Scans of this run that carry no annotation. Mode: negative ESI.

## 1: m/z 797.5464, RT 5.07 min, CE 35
(255.321 77.5), (277.266 100.0), (491.279 7.9), (513.190 10.0), (653.496 2.3), (750.451 10.8), (751.264 48.4), (752.661 2.7), (778.833 2.0)

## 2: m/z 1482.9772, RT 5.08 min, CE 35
(1393.001 49.0), (1415.058 30.0), (1438.624 26.6), (1472.738 100.0)

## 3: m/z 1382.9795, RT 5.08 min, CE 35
(1201.480 100.0), (1236.403 33.2), (1293.104 23.4)

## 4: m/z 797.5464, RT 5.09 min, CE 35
(260.870 8.8), (276.919 13.6), (560.788 9.7), (602.692 15.2), (626.624 12.2), (634.801 13.0), (652.656 46.0), (667.355 10.5), (671.393 7.2), (692.728 16.0), (708.526 100.0), (710.450 12.6), (713.464 13.8), (716.103 6.3), (726.429 45.2), (727.965 23.0), (742.940 30.3), (746.355 6.3), (751.605 22.7), (752.279 16.0), (754.622 41.2), (776.814 14.7)

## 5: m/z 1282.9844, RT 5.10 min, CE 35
(989.954 49.0), (1086.137 25.6), (1104.234 15.7), (1135.718 100.0), (1137.292 33.6), (1191.993 15.5), (1193.478 18.3), (1208.800 23.5), (1260.258 37.0)

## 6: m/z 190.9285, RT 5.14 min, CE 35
(146.929 100.0)

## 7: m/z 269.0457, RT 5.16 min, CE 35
(148.986 20.7), (150.956 12.1), (159.090 2.8), (169.034 2.2), (181.034 9.7), (183.102 6.9), (197.129 3.1), (201.036 7.8), (222.919 13.1), (225.078 62.8), (226.162 6.9), (227.112 19.7), (240.979 4.3), (250.854 100.0)

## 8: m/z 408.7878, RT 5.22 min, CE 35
(259.833 3.0), (266.173 5.1), (285.952 2.2), (319.118 3.3), (321.067 9.4), (324.998 6.2), (337.732 3.5), (340.868 6.3), (348.260 5.0), (361.863 7.6), (363.186 7.8), (364.668 100.0), (365.373 5.1), (367.770 5.0), (381.407 6.9), (386.396 3.5), (390.918 23.2)

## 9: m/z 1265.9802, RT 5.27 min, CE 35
(906.222 7.9), (1005.794 7.9), (1006.416 12.5), (1105.865 100.0)

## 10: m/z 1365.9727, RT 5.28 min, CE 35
(1105.603 100.0), (1193.828 7.2), (1205.209 4.3), (1205.824 58.4)

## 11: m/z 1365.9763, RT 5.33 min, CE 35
(1205.885 100.0), (1319.325 12.3)

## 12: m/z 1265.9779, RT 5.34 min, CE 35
(470.262 4.1), (919.836 4.8), (1006.073 2.5), (1105.922 100.0)

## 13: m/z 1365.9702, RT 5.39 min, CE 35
(1106.330 12.9), (1205.599 100.0), (1206.224 44.7), (1308.537 12.8)

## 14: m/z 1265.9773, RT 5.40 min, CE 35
(1005.574 17.2), (1105.945 100.0)

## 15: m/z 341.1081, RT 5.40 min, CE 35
(100.948 5.6), (112.908 4.6), (119.043 3.8), (131.035 19.5), (143.110 2.7), (160.962 25.7), (164.130 7.6), (179.072 94.8), (191.232 4.2), (199.178 3.5), (206.881 8.7), (232.780 3.8), (245.306 7.3), (248.919 5.0), (253.810 4.9), (277.880 3.5), (280.087 4.6), (283.277 15.0), (293.025 5.6), (295.036 81.6), (296.831 100.0), (297.776 9.4), (303.105 6.3), (312.811 22.7), (314.190 7.4), (315.890 4.2), (323.142 48.0), (326.280 4.5)

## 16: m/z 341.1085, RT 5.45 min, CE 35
(113.055 3.5), (118.879 27.5), (170.018 2.9), (178.994 96.0), (183.960 3.5), (238.847 6.7), (239.951 4.4), (247.933 5.5), (253.121 5.6), (267.039 6.5), (278.877 3.2), (280.911 2.6), (294.864 84.5), (296.820 100.0), (297.919 18.8), (313.091 9.5), (314.156 6.2), (322.931 36.8), (323.928 4.1)

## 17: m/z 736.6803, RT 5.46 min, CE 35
(588.302 36.1), (667.673 20.0), (673.388 91.3), (691.132 43.2), (693.497 100.0), (718.766 17.6)

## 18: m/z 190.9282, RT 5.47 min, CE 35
(85.009 6.1), (86.895 2.1), (111.063 2.6), (127.082 6.6), (146.919 100.0), (163.037 2.5), (172.989 4.8)

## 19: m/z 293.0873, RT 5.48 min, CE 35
(101.048 11.1), (113.043 8.3), (131.012 28.7), (142.984 8.9), (161.095 28.4), (162.955 6.5), (173.069 9.2), (204.924 3.8), (209.160 16.1), (211.157 14.5), (220.981 36.1), (232.924 4.6), (235.185 9.0), (236.159 17.0), (248.129 13.9), (249.072 64.8), (250.154 15.2), (262.811 10.8), (274.999 100.0), (277.935 3.4)

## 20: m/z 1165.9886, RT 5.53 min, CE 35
(1005.879 100.0), (1098.978 5.7), (1145.648 7.5)

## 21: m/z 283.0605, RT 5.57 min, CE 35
(164.808 3.7), (237.012 6.3), (239.049 14.9), (264.986 9.0), (268.077 100.0), (269.269 2.6)

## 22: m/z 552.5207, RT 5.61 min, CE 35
(248.041 21.9), (366.105 26.1), (373.060 49.0), (393.034 21.9), (405.680 42.2), (454.102 41.5), (461.064 44.4), (462.180 23.2), (468.054 23.3), (478.662 71.9), (505.667 43.8), (506.681 50.0), (533.788 100.0), (544.547 53.0)

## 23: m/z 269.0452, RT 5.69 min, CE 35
(148.976 40.5), (151.032 10.1), (158.957 5.4), (181.147 7.8), (183.098 8.9), (197.151 4.3), (201.047 20.4), (223.089 32.8), (225.009 100.0), (226.005 2.6), (227.083 8.8), (231.112 2.2), (241.187 5.6), (250.819 29.2)

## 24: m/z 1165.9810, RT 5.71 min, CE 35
(884.501 5.4), (906.027 7.6), (1005.957 100.0), (1006.713 2.2), (1125.752 10.1)

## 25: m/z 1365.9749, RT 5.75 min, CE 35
(1039.693 23.8), (1206.073 100.0)

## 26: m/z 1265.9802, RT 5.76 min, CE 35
(906.370 18.5), (1105.898 100.0)

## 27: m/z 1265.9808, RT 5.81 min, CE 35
(470.467 6.3), (905.968 10.5), (1079.849 8.5), (1105.948 100.0), (1106.570 8.6)

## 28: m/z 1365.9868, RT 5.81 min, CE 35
(800.089 3.9), (1205.947 100.0)

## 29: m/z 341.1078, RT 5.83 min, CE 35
(113.076 8.6), (118.891 3.9), (143.076 8.4), (161.075 5.6), (164.174 3.3), (165.087 3.2), (179.067 100.0), (212.055 3.3), (256.970 10.3), (281.267 14.3), (282.868 6.6), (295.039 83.1), (296.348 31.3), (297.083 39.0), (298.008 15.7), (322.739 23.2), (323.380 4.7), (323.997 4.9), (326.182 6.1)

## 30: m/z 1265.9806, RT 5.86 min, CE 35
(1005.940 8.7), (1105.788 100.0), (1106.514 21.6), (1166.447 6.3)

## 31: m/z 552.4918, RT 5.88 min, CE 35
(382.227 21.7), (452.914 41.0), (505.102 94.1), (506.022 15.8), (506.746 98.6), (514.180 100.0), (516.198 82.1), (522.580 18.7), (529.310 83.6), (535.181 23.2)

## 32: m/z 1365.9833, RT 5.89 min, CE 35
(1005.701 5.6), (1099.250 7.6), (1106.080 52.0), (1205.952 100.0), (1328.947 4.4)

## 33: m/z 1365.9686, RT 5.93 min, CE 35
(1006.383 5.1), (1105.916 25.2), (1206.051 100.0)

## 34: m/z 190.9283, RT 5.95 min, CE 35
(84.948 10.4), (86.966 4.3), (93.015 6.3), (127.018 7.5), (146.933 100.0), (171.050 3.1), (172.992 8.8)

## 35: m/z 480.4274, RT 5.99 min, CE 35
(405.869 21.0), (420.481 18.2), (431.279 26.2), (434.183 27.7), (435.008 13.8), (436.037 34.0), (437.098 18.2), (441.008 36.9), (451.701 100.0), (452.390 12.5), (453.179 21.0), (456.775 12.4), (457.912 54.2), (461.816 45.8), (463.076 19.6), (464.335 22.5)

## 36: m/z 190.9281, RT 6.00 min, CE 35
(85.057 6.2), (111.025 5.3), (127.007 10.6), (146.944 100.0), (171.187 3.9), (173.055 13.7)

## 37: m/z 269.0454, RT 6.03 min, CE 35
(149.021 27.0), (150.966 20.4), (159.112 10.3), (169.189 6.6), (181.023 5.1), (183.000 13.5), (197.186 9.2), (201.161 6.0), (213.087 3.0), (222.965 58.4), (224.286 14.3), (225.148 100.0), (226.140 4.3), (227.145 14.3), (241.079 9.3), (241.861 2.2), (250.898 34.4)

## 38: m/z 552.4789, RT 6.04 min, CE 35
(308.713 52.9), (477.151 37.6), (479.018 26.7), (505.984 32.1), (506.893 53.9), (507.540 37.6), (508.942 37.6), (510.567 45.9), (524.799 100.0), (528.375 59.7), (534.974 55.7), (543.355 41.9)

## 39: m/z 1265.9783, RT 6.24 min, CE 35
(1006.070 16.9), (1105.863 100.0)

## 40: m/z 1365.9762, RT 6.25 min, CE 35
(1105.905 21.2), (1205.757 100.0), (1206.382 4.0)

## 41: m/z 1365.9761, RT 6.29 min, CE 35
(1006.009 18.5), (1106.050 39.7), (1205.907 100.0)

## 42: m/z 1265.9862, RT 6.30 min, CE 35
(1106.036 100.0)

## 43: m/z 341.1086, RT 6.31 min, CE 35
(100.920 12.1), (112.904 15.8), (114.960 5.2), (119.146 4.6), (131.080 5.7), (134.908 5.0), (142.950 3.5), (146.873 4.6), (161.173 9.7), (179.050 100.0), (182.777 3.9), (193.121 4.4), (235.097 7.9), (252.895 21.3), (261.263 5.0), (286.973 12.3), (295.027 78.4), (295.711 12.2), (296.814 49.1), (297.866 12.7), (312.821 18.6), (322.976 26.1), (323.705 7.2), (332.065 6.8)

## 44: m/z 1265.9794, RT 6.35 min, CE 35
(1006.178 37.1), (1106.021 100.0)

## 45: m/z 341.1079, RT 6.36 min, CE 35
(113.003 5.9), (142.933 10.0), (176.865 2.4), (178.991 100.0), (183.985 4.8), (190.832 6.9), (199.022 7.8), (217.222 4.1), (252.869 4.5), (267.154 6.8), (279.221 8.5), (294.989 93.9), (296.828 70.7), (297.787 35.1), (313.890 3.2), (322.956 16.7), (323.844 4.6), (326.760 3.2)

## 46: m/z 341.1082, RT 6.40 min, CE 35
(118.971 9.4), (143.094 6.3), (161.010 4.2), (170.003 5.5), (179.064 100.0), (186.158 9.7), (200.865 3.0), (243.279 3.4), (251.124 5.0), (253.049 6.8), (268.095 11.0), (268.768 15.5), (273.025 14.6), (279.103 15.9), (280.954 19.4), (295.133 91.3), (295.854 4.2), (296.880 51.8), (297.943 25.0), (320.982 8.3), (322.922 21.6), (323.841 5.1), (326.076 5.0)

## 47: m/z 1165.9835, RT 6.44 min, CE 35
(805.731 18.3), (906.059 26.5), (1005.980 100.0), (1133.131 18.5)

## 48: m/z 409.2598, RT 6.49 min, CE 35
(333.206 15.1), (335.095 17.6), (349.309 5.5), (363.159 100.0), (364.937 26.8), (382.841 14.6), (390.659 7.8)

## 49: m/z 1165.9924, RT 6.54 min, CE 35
(906.004 7.9), (1005.932 100.0), (1147.415 8.9)

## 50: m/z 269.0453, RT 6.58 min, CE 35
(116.875 4.3), (145.129 2.6), (149.120 24.4), (150.920 15.1), (159.075 4.0), (181.076 17.1), (183.126 23.8), (184.952 8.3), (196.034 8.7), (197.042 10.8), (201.132 26.8), (212.096 2.5), (223.053 57.2), (224.086 11.9), (225.156 100.0), (226.280 16.9), (227.061 11.1), (238.936 2.5), (241.092 5.7), (251.016 27.0), (253.241 4.1)

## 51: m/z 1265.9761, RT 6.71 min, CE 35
(733.036 6.3), (1006.128 29.6), (1086.069 8.7), (1105.930 100.0)

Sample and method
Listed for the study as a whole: Petroselinum crispum, blank sample
Acquired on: LTQ-FT (Thermo Fisher Scientific)
Run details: organism: Petroselinum crispum; cultivar: Paramount; tissue: shoot; treatment: greenhouse grown, 34S labeled
Project: LC-MS analysis of parsley
Accession: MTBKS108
